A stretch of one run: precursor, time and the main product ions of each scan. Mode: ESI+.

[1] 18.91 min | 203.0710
# peak_mz,Relative
109.015,5
116.055,6
121.078,8
125.017,22
153.082,6
155.104,6
158.021,6
184.018,5
185.057,78
186.066,100
187.077,18
187.141,7
188.070,6
203.069,18

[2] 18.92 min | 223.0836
# peak_mz,Relative
119.063,24
132.089,23
153.018,44
155.998,25
161.138,36
169.045,30
171.035,25
180.146,25
191.020,84
191.103,32
197.130,22
207.048,28
209.033,100
210.032,35

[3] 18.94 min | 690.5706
# peak_mz,Relative
95.098,4
109.110,5
121.113,3
135.130,7
137.143,3
219.228,5
237.241,4
239.257,10
240.269,3
254.112,4
280.290,5
282.300,2
312.299,2
313.304,5
549.538,100
550.541,34
551.555,23
552.550,6

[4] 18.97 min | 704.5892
# peak_mz,Relative
95.095,13
109.114,12
150.149,7
164.943,8
212.111,8
233.246,16
254.118,7
315.266,8
325.192,8
327.300,8
340.316,8
355.287,9
362.213,8
377.225,13
404.158,8
417.255,8
433.275,11
469.265,9
561.539,20
563.554,100
564.557,30
565.561,34

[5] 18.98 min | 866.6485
# peak_mz,Relative
112.066,9
164.017,6
179.090,5
188.107,15
189.129,7
239.257,11
336.178,6
393.275,6
526.231,7
527.198,6
561.520,6
561.551,8
563.560,100
564.560,34
565.548,7
565.576,11
567.549,6
625.258,6
658.512,6
782.606,7
847.479,6
863.455,9

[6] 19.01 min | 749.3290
# peak_mz,Relative
95.095,5
97.035,4
171.084,6
216.090,4
236.145,5
237.147,4
245.151,4
303.143,4
405.270,4
463.172,4
476.249,4
520.239,4
566.268,4
575.160,5
604.586,4
605.606,8
606.617,9
659.334,6
660.339,4
684.888,4
703.320,4
749.324,100

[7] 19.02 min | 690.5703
# peak_mz,Relative
95.094,4
121.113,3
123.127,4
135.130,2
149.145,3
219.227,5
221.248,2
237.244,6
239.260,8
280.288,3
311.287,3
313.300,6
314.306,2
549.537,100
550.542,28
551.553,31
552.552,6
553.550,2

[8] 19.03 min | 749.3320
# peak_mz,Relative
97.073,5
98.993,6
100.083,5
131.093,6
158.071,4
163.155,5
227.107,4
235.023,5
245.115,8
271.150,5
285.127,5
345.038,5
438.164,5
464.121,6
605.588,8
605.634,14
613.307,7
659.324,15
660.326,4
703.300,4
747.557,5
749.330,100

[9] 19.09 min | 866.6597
# peak_mz,Relative
136.130,6
151.166,13
169.179,6
188.120,7
206.127,7
232.129,7
239.262,6
250.067,6
264.931,6
268.088,6
295.148,6
304.107,6
335.245,6
366.180,11
383.351,6
542.070,7
548.371,6
561.543,18
563.558,100
564.566,43
565.561,9
782.600,11

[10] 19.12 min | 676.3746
# peak_mz,Relative
115.084,8
145.098,6
171.079,8
173.098,16
190.113,7
212.040,7
229.180,11
231.058,6
235.156,6
237.142,6
265.125,7
270.267,11
287.177,18
294.156,6
299.287,7
350.060,6
365.183,8
375.057,6
406.229,6
422.204,6
537.537,100
538.533,13

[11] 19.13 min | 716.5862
# peak_mz,Relative
95.094,4
109.110,4
113.109,3
121.113,7
123.126,4
136.129,3
137.147,4
149.147,3
164.023,5
219.229,3
237.242,10
239.257,3
265.276,5
280.290,8
311.289,4
313.297,3
339.320,7
551.546,3
575.552,100
576.560,23
577.572,83
578.579,16

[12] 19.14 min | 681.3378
# peak_mz,Relative
123.127,6
137.148,5
162.095,6
164.938,6
257.281,6
264.156,6
265.205,6
275.294,6
282.302,5
313.302,5
348.223,7
351.249,6
369.222,8
433.198,6
537.536,65
538.542,35
539.539,10
545.327,8
591.338,20
592.342,12
635.333,5
681.338,100

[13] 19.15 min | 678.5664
# peak_mz,Relative
99.089,9
111.128,7
115.085,12
161.024,7
171.077,7
173.095,17
202.027,8
202.129,7
221.112,7
225.233,7
268.294,10
270.265,7
282.311,12
287.171,17
313.304,8
335.244,7
343.191,7
353.199,7
537.532,100
538.540,27
539.543,15
579.460,11

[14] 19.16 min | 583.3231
# peak_mz,Relative
116.089,4
137.078,3
148.069,4
168.128,3
177.127,4
183.082,3
236.285,3
238.128,3
263.118,3
269.191,3
281.128,3
283.217,5
287.200,3
325.163,3
403.266,3
423.166,4
437.232,4
515.326,4
521.279,3
537.312,7
581.685,3
583.329,100

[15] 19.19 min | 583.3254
# peak_mz,Relative
99.094,6
122.044,4
122.071,8
153.086,5
193.097,5
197.094,4
220.045,4
225.171,4
227.143,4
233.051,4
241.139,4
265.134,5
282.090,4
293.168,4
297.124,4
376.201,4
402.269,5
423.246,4
502.196,4
507.113,4
537.306,4
583.323,100

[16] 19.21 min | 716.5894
# peak_mz,Relative
95.095,5
109.111,3
120.976,3
121.112,3
123.124,3
135.126,6
219.231,6
237.246,6
239.260,4
265.278,12
266.275,3
280.290,6
308.312,3
312.288,3
313.302,5
339.320,8
552.559,4
575.555,100
576.560,41
577.571,80
578.578,20
579.565,4

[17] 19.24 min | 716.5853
# peak_mz,Relative
95.095,7
97.108,6
135.128,9
137.146,5
149.149,4
164.023,6
182.038,3
237.242,5
239.257,7
265.275,9
266.277,3
280.290,10
308.323,4
311.285,7
339.323,9
551.572,3
573.537,3
575.557,100
576.561,55
577.572,76
578.570,27
714.566,3

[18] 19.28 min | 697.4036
# peak_mz,Relative
97.111,5
115.091,4
135.097,7
157.150,5
164.022,7
169.118,5
177.104,5
177.187,5
237.031,5
247.111,4
267.137,7
284.031,5
301.101,5
323.215,4
383.783,5
396.295,4
537.524,5
552.554,15
553.566,13
620.744,5
651.388,5
697.402,100

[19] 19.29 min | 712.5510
# peak_mz,Relative
97.108,12
109.105,11
135.127,6
163.166,6
164.023,14
219.231,11
237.241,14
325.152,7
387.228,6
433.275,8
549.540,24
550.528,10
551.537,11
570.508,8
571.529,12
572.518,10
573.533,13
575.558,100
669.500,13
670.491,9
709.315,6
712.555,21

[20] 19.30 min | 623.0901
# peak_mz,Relative
204.992,4
287.974,4
289.971,9
290.954,5
291.966,5
329.992,4
331.985,13
351.991,6
353.991,6
374.002,5
394.006,22
414.014,12
416.012,12
456.029,22
458.026,7
476.037,18
478.034,35
479.032,7
540.055,94
541.058,15
558.070,29
623.090,100

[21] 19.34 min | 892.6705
# peak_mz,Relative
95.096,6
169.187,4
173.094,4
188.111,9
219.127,4
220.057,8
231.153,4
326.338,4
335.123,4
357.100,4
379.142,4
413.243,4
563.426,4
577.280,4
589.569,100
590.292,4
590.581,33
591.571,11
608.496,7
625.349,4
808.621,5
892.683,4

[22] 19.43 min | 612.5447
# peak_mz,Relative
95.104,11
114.065,18
132.076,35
135.129,10
151.084,8
181.070,9
192.050,8
209.207,56
237.234,11
280.246,11
295.132,10
297.049,8
322.265,78
323.267,32
337.280,9
340.279,100
341.279,21
358.295,15
376.300,20
517.318,8
573.263,10
609.401,9

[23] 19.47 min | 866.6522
# peak_mz,Relative
121.015,4
154.142,4
179.093,5
220.061,6
233.249,4
250.065,5
262.197,5
286.093,5
304.111,4
305.058,4
355.287,5
357.207,4
477.200,4
494.284,4
561.544,11
562.546,7
563.555,100
564.558,36
565.592,8
583.606,4
782.608,5
830.622,5

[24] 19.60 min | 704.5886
# peak_mz,Relative
107.061,7
125.139,6
128.089,5
213.071,5
223.113,5
227.050,5
280.292,10
284.212,6
289.016,5
373.206,5
407.199,5
408.274,5
538.533,7
561.546,11
563.552,100
564.566,31
564.700,5
565.559,10
567.547,6
571.373,5
687.510,5
701.437,6

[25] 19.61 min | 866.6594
# peak_mz,Relative
117.103,4
203.149,4
205.035,4
206.114,5
220.057,10
231.076,4
276.090,5
294.236,4
304.118,4
306.186,5
322.160,4
403.216,4
442.158,4
475.238,4
554.061,19
554.120,4
555.072,4
561.544,4
563.553,100
564.558,26
782.616,4
830.620,5

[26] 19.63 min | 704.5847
# peak_mz,Relative
97.109,6
109.110,15
111.129,7
119.096,6
121.114,6
123.126,8
146.007,6
149.144,5
203.085,6
204.080,5
215.156,7
283.158,5
285.041,7
311.285,6
323.173,5
429.084,5
503.276,5
538.539,8
561.545,9
563.556,100
564.563,38
565.577,14

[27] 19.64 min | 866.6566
# peak_mz,Relative
103.084,14
147.166,4
152.082,6
175.150,7
187.125,5
188.107,5
204.135,5
220.057,9
221.057,5
235.160,5
268.074,4
310.086,6
335.240,4
399.232,5
423.100,5
554.059,29
556.046,6
561.536,12
563.561,100
564.565,34
565.563,11
830.613,5

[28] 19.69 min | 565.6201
# peak_mz,Relative
135.123,7
179.082,10
209.080,7
215.197,7
219.119,6
231.060,7
249.132,10
269.120,7
281.312,16
282.303,77
283.295,8
296.968,7
299.334,16
309.358,20
310.337,100
311.344,18
327.367,22
328.363,9
407.243,6
477.252,12
485.088,7
563.640,7

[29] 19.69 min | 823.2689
# peak_mz,Relative
103.082,5
120.027,6
121.025,8
123.053,7
173.142,6
237.128,8
263.157,7
267.153,6
289.272,6
294.253,5
309.137,5
389.372,6
485.114,6
554.061,100
555.066,13
556.065,11
574.223,5
687.124,6
735.431,8
819.490,7
821.482,8
823.272,11

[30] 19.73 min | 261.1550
# peak_mz,Relative
121.079,6
167.092,13
168.087,5
173.102,10
176.141,10
177.156,7
184.114,12
203.138,6
206.139,6
216.116,6
218.164,5
259.200,6
261.153,100

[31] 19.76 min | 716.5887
# peak_mz,Relative
95.094,6
111.126,4
120.976,11
137.143,5
149.142,6
164.023,10
202.073,4
237.244,11
238.249,4
239.260,4
265.280,9
280.298,7
282.306,5
313.302,4
339.346,4
575.555,100
576.563,65
577.571,82
578.570,23
579.593,5
670.490,4
714.590,7

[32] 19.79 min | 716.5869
# peak_mz,Relative
107.096,7
121.114,5
123.130,6
125.144,5
135.126,7
137.141,6
149.146,6
164.025,7
237.242,6
239.256,7
265.276,11
280.288,8
308.325,15
339.318,10
551.533,4
552.551,5
575.558,95
576.557,43
577.573,100
578.573,17
671.516,5
713.562,5

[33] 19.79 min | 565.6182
# peak_mz,Relative
258.965,7
277.170,8
281.317,10
282.306,100
283.305,31
299.336,31
308.311,7
309.343,10
309.365,11
310.279,9
310.339,72
311.339,9
313.962,8
315.959,10
321.266,7
327.364,17
327.393,10
328.364,12
350.200,12
351.197,7
477.251,12
511.192,8

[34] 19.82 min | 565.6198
# peak_mz,Relative
195.112,6
228.011,5
241.240,6
267.023,5
281.315,6
282.304,100
283.308,9
283.944,5
284.312,5
296.981,5
299.332,13
309.360,9
310.341,59
311.341,24
327.368,18
328.372,8
340.961,5
363.318,6
477.253,6
502.283,5
563.415,9
565.617,9

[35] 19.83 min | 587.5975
# peak_mz,Relative
119.100,8
125.092,7
125.997,7
126.068,7
139.083,7
163.090,7
210.107,7
249.132,7
284.111,6
294.103,7
301.183,7
321.263,6
393.995,9
397.132,6
432.210,8
450.378,6
487.394,7
517.355,6
558.067,14
573.204,7
584.320,13
587.605,100

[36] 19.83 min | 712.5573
# peak_mz,Relative
120.976,18
135.131,8
146.012,9
164.025,100
195.115,8
237.250,8
239.253,10
297.062,7
303.140,11
365.202,9
394.303,8
413.244,7
549.534,13
550.553,12
551.555,12
569.512,10
570.502,9
571.527,16
575.551,88
669.503,21
671.491,8
712.567,21

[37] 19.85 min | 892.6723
# peak_mz,Relative
122.947,6
125.146,6
136.928,6
188.106,15
199.012,8
220.058,10
233.250,6
286.101,14
324.112,7
395.239,6
561.128,7
581.443,6
589.573,100
590.574,56
591.579,7
617.575,7
687.538,7
729.341,7
808.612,14
889.620,6
890.444,7
892.668,8

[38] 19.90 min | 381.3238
# peak_mz,Relative
112.085,7
157.145,11
179.122,8
180.120,12
191.171,10
206.137,14
207.141,7
212.982,7
223.114,7
234.098,7
234.133,38
250.109,19
265.174,8
279.192,12
291.197,43
292.202,9
308.224,13
323.181,7
336.259,35
337.256,12
379.229,8
381.321,100

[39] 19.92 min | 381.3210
# peak_mz,Relative
112.084,9
126.106,19
148.089,6
157.146,6
158.163,6
193.136,6
208.119,7
208.141,5
225.180,10
234.134,30
251.036,6
272.247,6
279.198,15
280.192,8
291.194,40
293.206,8
322.243,6
336.259,46
337.270,24
359.334,6
379.309,8
381.325,100

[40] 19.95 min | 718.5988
# peak_mz,Relative
108.907,7
111.088,12
114.148,6
121.113,6
139.083,7
149.143,7
237.239,8
265.283,7
280.294,6
293.201,6
305.106,6
312.277,8
339.327,6
343.144,5
365.352,6
418.402,6
575.555,98
576.556,26
577.571,100
578.582,16
579.577,17
600.382,6

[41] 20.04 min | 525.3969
# peak_mz,Relative
115.083,7
123.053,10
131.018,21
176.087,11
190.934,9
203.052,11
205.059,7
246.078,10
251.058,24
263.039,11
271.218,8
277.120,8
279.082,8
281.168,8
319.133,9
327.227,11
394.143,8
469.232,7
522.644,34
523.329,9
523.649,14
525.397,100

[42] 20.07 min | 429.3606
# peak_mz,Relative
158.979,12
164.092,3
172.016,5
175.055,5
179.143,3
194.102,3
203.012,3
209.089,3
218.195,3
281.127,4
293.057,3
296.138,3
298.197,6
303.222,3
311.310,4
313.163,5
385.240,3
409.318,5
427.285,3
427.342,26
427.388,4
429.357,100

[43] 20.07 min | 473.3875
# peak_mz,Relative
131.014,5
135.993,4
165.116,4
196.028,6
200.975,7
209.037,6
221.005,7
231.085,5
251.063,5
267.033,6
273.183,4
283.008,6
287.117,5
289.160,6
325.155,7
345.274,6
373.183,5
382.125,5
432.249,4
434.149,4
471.376,51
473.390,100

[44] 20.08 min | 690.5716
# peak_mz,Relative
113.067,8
131.019,8
147.021,9
151.089,8
192.133,7
206.108,7
213.241,8
216.946,8
226.973,21
237.235,9
239.259,9
280.291,11
294.956,7
355.082,8
482.044,8
517.447,7
547.524,14
549.539,100
550.544,41
551.552,26
552.547,8
673.546,11

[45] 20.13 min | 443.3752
# peak_mz,Relative
131.020,5
132.999,5
151.158,4
153.108,5
171.034,5
175.051,7
193.094,5
255.046,6
267.140,6
305.014,4
312.213,12
341.229,6
344.222,6
353.255,6
364.112,5
365.101,6
373.285,5
382.264,6
383.163,6
387.023,6
399.279,8
443.376,100

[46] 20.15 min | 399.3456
# peak_mz,Relative
100.079,52
147.015,42
161.084,60
165.036,41
179.151,50
196.991,42
203.084,45
216.941,46
225.089,46
235.150,39
243.092,66
245.064,39
278.177,49
278.268,40
291.194,100
307.192,58
329.026,42
331.263,50
336.215,53
336.262,87
397.303,52

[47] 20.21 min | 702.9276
# peak_mz,Relative
158.979,24
226.973,100
227.976,3
228.975,3
294.966,3
362.960,19
363.970,3
430.958,6
699.526,3

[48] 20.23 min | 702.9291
# peak_mz,Relative
158.978,16
226.973,100
227.976,4
294.965,3
362.962,13
430.956,3

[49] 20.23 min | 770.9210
# peak_mz,Relative
158.978,15
164.018,2
226.972,100
227.970,2
294.967,9
362.961,21
430.956,18

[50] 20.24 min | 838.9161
# peak_mz,Relative
158.978,11
226.973,100
228.979,2
294.966,11
362.960,46
363.964,4
430.955,42
431.953,3
498.942,7
566.939,3
634.908,3

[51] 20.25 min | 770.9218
# peak_mz,Relative
158.978,14
226.973,100
227.972,2
294.966,3
362.962,16
430.950,11

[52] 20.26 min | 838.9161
# peak_mz,Relative
158.979,6
218.942,2
226.973,100
227.982,2
228.977,3
294.968,13
362.959,55
377.274,2
430.955,38
431.960,5
432.959,2
498.947,9
566.942,10
702.927,2

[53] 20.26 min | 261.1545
# peak_mz,Relative
123.051,6
136.102,4
147.111,3
157.115,5
169.080,5
174.120,4
175.107,4
178.146,4
205.191,4
261.155,100

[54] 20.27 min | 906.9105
# peak_mz,Relative
158.979,8
226.973,100
227.976,2
251.057,2
294.967,6
362.961,52
363.960,3
420.930,2
430.955,40
431.958,3
498.948,16
499.945,2
566.944,14
634.929,2

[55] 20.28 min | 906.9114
# peak_mz,Relative
158.979,8
174.956,3
216.944,3
226.972,100
227.978,6
294.967,13
362.960,68
363.960,4
377.281,3
430.956,50
431.961,2
431.991,3
498.953,19
566.943,10
634.922,4
702.921,4

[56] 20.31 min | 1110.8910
# peak_mz,Relative
158.981,15
216.943,6
226.971,79
227.980,6
242.946,7
294.968,19
362.958,53
430.954,100
431.957,10
488.919,7
498.950,31
499.950,7
566.943,40
567.942,10
634.935,42
636.942,10
702.934,37
703.942,6
704.929,6
770.932,19
838.912,14
1100.858,7

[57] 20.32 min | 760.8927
# peak_mz,Relative
133.112,3
158.979,19
200.968,8
216.944,47
217.941,6
218.941,4
226.971,100
284.935,6
294.966,6
336.956,5
352.928,11
354.922,6
362.956,8
366.965,3
410.894,4
420.923,13
422.924,4
430.949,11
465.057,3
488.918,4
566.937,3
625.904,4

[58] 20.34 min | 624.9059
# peak_mz,Relative
158.979,3
216.942,8
226.973,11
331.984,3
351.987,3
416.016,2
456.031,2
478.031,5
540.058,12
541.052,2
558.070,4
622.086,100
623.094,22

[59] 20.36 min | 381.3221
# peak_mz,Relative
103.131,7
126.104,17
176.086,7
178.105,9
182.130,9
206.134,9
225.177,10
234.132,53
236.147,11
254.116,7
261.183,15
263.160,7
265.180,12
279.203,11
280.199,10
291.194,63
292.201,9
318.237,11
322.236,9
336.255,82
337.261,11
381.322,100

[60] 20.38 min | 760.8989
# peak_mz,Relative
158.981,17
211.954,4
216.942,45
218.942,16
226.972,100
227.970,6
251.056,6
285.020,6
294.968,4
301.091,4
352.934,20
354.927,8
357.174,4
362.961,12
377.288,5
410.908,4
420.924,21
422.922,7
430.964,5
431.956,4
488.920,5
691.578,5

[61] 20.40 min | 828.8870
# peak_mz,Relative
140.080,23
158.978,21
200.967,9
216.943,41
226.971,100
293.996,8
294.966,9
341.069,8
352.928,50
354.926,16
362.965,19
420.925,17
422.930,11
430.944,19
488.917,17
597.543,11
675.617,8
686.920,7
688.952,7
760.557,12
761.578,9
762.569,12

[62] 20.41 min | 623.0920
# peak_mz,Relative
158.979,9
216.947,16
226.972,39
246.946,5
287.969,5
289.972,7
291.967,8
307.988,5
331.991,13
352.000,10
353.992,8
394.008,18
414.008,8
416.003,7
456.026,17
458.024,5
476.037,16
478.034,29
540.060,77
541.050,9
558.073,23
623.090,100

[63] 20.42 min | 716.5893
# peak_mz,Relative
111.128,8
140.082,13
158.982,25
164.027,22
200.980,12
226.976,31
239.257,10
242.934,8
251.050,14
265.282,9
280.288,13
336.966,10
339.313,9
515.106,8
575.561,100
576.556,50
577.568,69
578.566,24
579.564,17
713.490,8
714.571,10
714.695,8

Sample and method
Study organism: Colostethus panamansis
MS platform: maXis
Extract: ethyl acetate
Setting: dorsal skin
Medium: R2A broth
Title: 3D molecular cartography of the Panamanian rocket frog Colostethus panamansis (Dendrobatidae)
